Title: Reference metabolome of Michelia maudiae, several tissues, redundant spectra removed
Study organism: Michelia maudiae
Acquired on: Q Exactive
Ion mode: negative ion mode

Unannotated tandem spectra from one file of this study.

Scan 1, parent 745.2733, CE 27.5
	535.1990[9]
	179.0558[22]
	165.0551[4]
	161.0452[8]
	150.0317[5]
	143.0344[8]
	119.0342[31]
	113.0236[26]
	101.0235[31]
	95.0128[5]
	89.0234[85]
	85.0284[11]
	72.9920[4]
	71.0127[70]
	59.0126[100]
	58.0048[5]

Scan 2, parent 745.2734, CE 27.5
	745.2731[7]
	583.2198[8]
	547.1985[10]
	387.1454[21]
	357.1282[4]
	195.0660[48]
	193.0503[6]
	181.0503[19]
	180.0431[6]
	179.0558[25]
	177.0554[30]
	166.0268[16]
	165.0552[46]
	162.0317[44]
	161.0451[9]
	161.0240[10]
	151.0396[19]
	151.0034[5]
	150.0317[38]
	149.0240[8]
	145.0290[8]
	143.0343[10]
	136.0159[17]
	131.0343[5]
	122.0366[6]
	119.0342[41]
	113.0236[33]
	101.0235[41]
	95.0128[5]
	89.0234[100]
	87.0078[7]
	85.0285[10]
	72.9920[6]
	71.0127[78]
	59.0126[96]
	58.0048[5]

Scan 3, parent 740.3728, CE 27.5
	61.9872[100]

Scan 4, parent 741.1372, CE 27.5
	117.9278[6]
	116.9278[100]
	99.9249[9]

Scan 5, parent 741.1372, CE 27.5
	117.9278[6]
	116.9278[100]
	99.9249[9]

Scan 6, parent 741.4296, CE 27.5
	681.4094[6]
	415.1467[29]
	398.1375[8]
	397.1358[100]
	305.0881[4]
	284.2686[7]
	283.2649[68]
	235.0823[10]
	179.0559[4]
	161.0447[4]
	125.0235[7]
	119.0343[6]
	113.0237[9]
	101.0235[19]
	97.0285[5]
	89.0234[19]
	87.0077[6]
	85.0286[5]
	73.0283[4]
	71.0127[27]
	59.0127[28]

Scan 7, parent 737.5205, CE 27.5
	678.5016[21]
	677.4986[100]
	451.3301[9]
	225.1610[12]
	83.0492[12]
	59.0126[13]

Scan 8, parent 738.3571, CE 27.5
	61.9872[100]

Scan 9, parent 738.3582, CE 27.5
	61.9872[100]

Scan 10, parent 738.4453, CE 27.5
	738.4420[71]
	477.2140[4]
	476.2150[31]
	458.2030[18]
	280.2353[7]
	279.2336[81]
	277.2161[7]
	253.0934[15]
	240.1244[16]
	223.1166[6]
	222.1135[100]
	204.1029[16]
	196.1346[12]
	178.1235[22]
	168.1024[42]
	113.0231[4]
	107.0363[5]
	101.0233[7]
	96.0446[16]
	89.0233[9]
	81.0208[4]
	71.0127[41]
	59.0126[11]

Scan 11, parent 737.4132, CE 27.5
	737.4135[100]
	278.2212[8]
	277.2179[59]
	253.0928[4]
	223.0978[3]
	198.1211[3]
	197.1183[43]
	179.1075[8]
	169.1229[3]
	161.0966[4]
	151.1118[3]
	121.0288[3]
	101.0234[4]
	85.0284[2]
	71.0127[8]
	69.0334[5]
	59.0127[8]

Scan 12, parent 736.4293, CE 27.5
	736.4291[50]
	476.2144[7]
	458.2051[5]
	278.2213[10]
	277.2178[100]
	253.0934[12]
	240.1241[7]
	235.0824[12]
	223.1171[4]
	222.1136[60]
	204.1028[8]
	178.1234[10]
	168.1027[15]
	101.0235[5]
	96.0445[8]
	71.0127[24]
	59.0126[6]

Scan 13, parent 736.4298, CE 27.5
	736.4294[59]
	476.2148[29]
	458.2043[13]
	278.2215[4]
	277.2178[55]
	253.0933[15]
	240.1243[15]
	223.1177[5]
	222.1136[100]
	204.1028[13]
	196.1342[10]
	178.1234[20]
	168.1026[39]
	107.0370[4]
	101.0235[7]
	96.0445[18]
	89.0234[8]
	82.0287[5]
	81.0209[4]
	71.0127[32]
	59.0126[12]

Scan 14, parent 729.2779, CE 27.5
	729.2744[14]
	388.1487[10]
	387.1458[100]
	372.1220[11]
	369.1353[5]
	357.1362[9]
	357.0982[16]
	341.1235[5]
	311.1158[5]
	221.0819[4]
	181.0504[40]
	179.0556[20]
	166.0267[34]
	161.0452[7]
	161.0240[9]
	151.0395[64]
	151.0032[10]
	149.0601[21]
	143.0340[4]
	137.0239[11]
	136.0159[59]
	119.0342[17]
	113.0236[12]
	101.0235[16]
	89.0234[33]
	85.0284[7]
	71.0127[23]
	61.9872[10]
	59.0126[27]

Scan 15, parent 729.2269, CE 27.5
	729.2247[11]
	609.1840[6]
	477.1413[15]
	459.1304[6]
	417.1201[19]
	388.1125[7]
	387.1093[71]
	369.0998[5]
	358.1031[9]
	357.0985[100]
	345.0972[5]
	327.0876[7]
	315.0881[18]
	273.0775[5]
	251.0556[5]
	239.0562[13]
	221.0455[5]
	209.0454[28]
	197.0452[5]
	189.0552[9]
	179.0345[9]
	167.0345[30]
	165.0553[8]
	163.0397[5]
	139.0394[10]
	137.0603[9]
	137.0237[5]
	135.0445[6]
	125.0237[14]
	123.0444[17]
	119.0494[9]
	97.0286[6]
	95.0490[5]
	93.0335[6]
	83.0127[7]
	81.0335[9]

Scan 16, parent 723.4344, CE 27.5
	278.2213[10]
	277.2178[100]
	253.0933[9]
	235.0826[6]
	227.1290[10]
	210.1217[5]
	209.1183[75]

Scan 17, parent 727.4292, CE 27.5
	278.2212[4]
	277.2178[49]
	253.0934[5]
	171.1022[100]
	59.0127[14]

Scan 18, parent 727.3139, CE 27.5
	727.3143[18]
	516.2335[7]
	515.2295[55]
	463.2131[4]
	427.1405[15]
	299.1660[7]
	265.0873[5]
	263.0929[17]
	251.1292[21]
	212.0796[8]
	211.0763[100]
	210.0686[17]
	207.1390[4]
	163.0396[39]
	153.1280[6]
	145.0289[45]
	119.0495[42]
	117.0338[13]
	93.0335[4]
	71.0127[6]

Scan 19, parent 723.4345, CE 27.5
	278.2212[5]
	277.2177[47]
	253.0932[7]
	227.1289[10]
	210.1216[6]
	209.1182[100]
	83.0491[4]

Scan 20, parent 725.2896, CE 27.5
	682.3021[12]
	681.2986[52]
	640.2919[17]
	639.2883[84]
	622.2804[5]
	621.2775[30]
	519.2462[17]
	478.2389[12]
	477.2353[81]
	459.2251[21]
	315.1821[12]
	161.0450[30]
	161.0249[7]
	159.0294[5]
	143.0343[12]
	125.0237[12]
	119.0341[11]
	113.0236[52]
	101.0235[70]
	99.0077[13]
	97.0286[6]
	95.0128[12]
	89.0234[32]
	87.0077[10]
	85.0285[43]
	83.0128[25]
	73.0284[35]
	72.9920[5]
	71.0127[100]
	69.0328[5]
	59.0127[79]
	57.0334[5]
	55.0177[6]

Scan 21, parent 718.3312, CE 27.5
	672.3352[8]
	671.3306[25]
	654.3232[4]
	653.3193[20]
	636.3134[5]
	635.3080[16]
	461.2033[14]
	443.1931[5]
	417.2303[7]
	399.2196[8]
	253.0930[13]
	235.0827[4]
	227.1288[19]
	225.1132[36]
	210.1224[7]
	209.1181[100]
	208.1055[5]
	207.1025[76]
	181.1228[5]
	163.1123[19]
	135.0810[4]
	109.0650[30]
	101.0235[6]
	97.0285[6]
	89.0234[4]
	83.0491[8]
	71.0127[6]
	61.9871[6]
	59.0127[12]

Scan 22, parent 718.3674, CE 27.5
	687.3433[9]
	686.3403[51]
	668.3309[7]
	476.2142[12]
	458.2039[8]
	273.1718[8]
	253.0933[12]
	240.1237[9]
	235.0822[6]
	227.1288[14]
	222.1136[57]
	210.1215[5]
	209.1182[100]
	204.1026[6]
	196.1344[4]
	179.0348[5]
	178.1233[14]
	168.1026[23]
	161.0240[14]
	135.0445[5]
	133.0291[6]
	101.0234[6]
	96.0445[12]
	89.0236[4]
	83.0492[6]
	71.0127[25]
	61.9871[4]
	59.0127[9]

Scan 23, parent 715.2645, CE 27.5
	669.1865[5]
	668.1779[6]
	535.1974[9]
	505.1876[15]
	179.0558[30]
	179.0348[4]
	177.0553[21]
	177.0192[4]
	162.0318[20]
	161.0449[8]
	161.0242[17]
	151.0397[11]
	150.0317[8]
	149.0602[4]
	149.0449[4]
	149.0238[5]
	145.0287[5]
	143.0341[8]
	137.0237[5]
	136.0159[9]
	135.0446[12]
	133.0291[6]
	131.0340[6]
	120.0117[8]
	119.0342[39]
	113.0237[32]
	101.0235[34]
	95.0129[7]
	89.0234[100]
	87.0079[6]
	85.0284[14]
	72.9920[8]
	71.0127[80]
	61.9872[5]
	59.0126[99]
	58.0047[6]

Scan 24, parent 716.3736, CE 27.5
	61.9872[100]

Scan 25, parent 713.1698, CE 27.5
	713.1693[100]
	667.1734[38]
	666.1693[94]
	532.1334[14]
	506.1532[26]
	326.0522[14]
	281.0671[11]
	266.0309[23]
	224.0205[18]
	221.0453[17]
	190.0136[9]
	180.0294[25]
	179.0347[27]
	179.0214[15]
	178.0132[10]
	177.0552[16]
	177.0190[31]
	176.0114[10]
	164.0352[9]
	162.0189[32]
	161.0238[38]
	150.0315[31]
	150.0190[9]
	149.0599[11]
	149.0236[27]
	137.0239[9]
	135.0445[38]
	134.0238[9]
	133.0289[42]
	122.0239[9]
	121.0286[10]
	120.0083[14]
	71.0127[15]
	65.9974[17]
	64.0181[14]
	59.0126[20]

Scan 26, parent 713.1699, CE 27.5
	713.1694[100]
	668.1791[12]
	667.1760[67]
	666.1693[53]
	506.1514[16]
	352.0685[14]
	326.0534[7]
	266.0305[9]
	224.0199[21]
	206.0093[20]
	203.0350[10]
	198.0408[10]
	180.0296[21]
	179.0346[18]
	179.0215[18]
	178.0137[12]
	177.0190[26]
	176.0113[8]
	164.0351[10]
	162.0188[30]
	161.0237[32]
	150.0314[30]
	150.0189[12]
	149.0238[12]
	135.0444[19]
	134.0238[13]
	133.0288[35]
	122.0239[10]
	121.0285[9]
	120.0082[15]
	87.0077[7]
	85.0284[8]
	71.0126[11]
	65.9973[15]
	64.0181[20]
	59.0127[11]

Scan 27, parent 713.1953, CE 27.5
	624.2029[18]
	623.1999[99]
	461.1684[7]
	315.1092[7]
	162.0271[5]
	161.0240[100]
	135.0446[14]
	133.0289[28]
	116.9278[4]
	89.0234[4]
	88.9870[43]
	71.0127[6]
	60.9920[10]
	59.0127[7]

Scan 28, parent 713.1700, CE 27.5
	713.1697[100]
	667.1753[51]
	666.1690[80]
	548.1627[14]
	532.1321[17]
	506.1525[39]
	224.0200[50]
	206.0096[26]
	191.0555[9]
	190.0146[11]
	180.0294[33]
	179.0346[36]
	179.0215[26]
	178.0126[16]
	177.0190[86]
	176.0112[14]
	164.0349[14]
	162.0189[58]
	161.0238[55]
	150.0314[40]
	150.0190[15]
	149.0238[22]
	137.0237[14]
	135.0445[44]
	134.0238[19]
	133.0288[70]
	122.0241[14]
	121.0288[13]
	120.0083[24]
	107.0130[10]
	87.0076[9]
	85.0283[8]
	71.0127[14]
	65.9973[19]
	64.0181[28]
	59.0127[16]

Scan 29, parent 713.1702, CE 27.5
	713.1690[84]
	667.1771[47]
	666.1680[50]
	623.1984[20]
	548.1609[16]
	532.1337[26]
	506.1527[62]
	224.0202[54]
	206.0094[32]
	191.0560[65]
	180.0296[23]
	179.0345[42]
	179.0213[16]
	178.0125[15]
	177.0190[100]
	176.0116[12]
	162.0186[52]
	161.0240[83]
	150.0315[40]
	150.0188[19]
	149.0601[30]
	149.0240[19]
	137.0237[13]
	135.0445[54]
	134.0242[17]
	133.0288[85]
	120.0083[19]
	113.0235[14]
	101.0235[16]
	89.0234[15]
	88.9870[15]
	85.0285[22]
	71.0127[25]
	65.9974[19]
	64.0181[24]
	59.0127[27]

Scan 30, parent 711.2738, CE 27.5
	667.2959[20]
	625.2741[17]
	607.2685[6]
	535.2407[19]
	493.2303[11]
	475.2209[6]
	463.2193[14]
	233.0669[10]
	191.0560[6]
	179.0558[8]
	179.0346[4]
	162.0271[6]
	161.0446[18]
	161.0239[23]
	149.0447[11]
	145.0287[9]
	143.0346[8]
	135.0444[11]
	133.0289[9]
	131.0343[9]
	125.0237[7]
	119.0344[11]
	117.9279[6]
	116.9277[100]
	113.0236[42]
	101.0234[25]
	99.9250[9]
	95.0130[5]
	89.0234[46]
	87.0076[5]
	85.0285[26]
	83.0127[8]
	73.0283[13]
	72.9920[5]
	71.0127[53]
	59.0127[61]
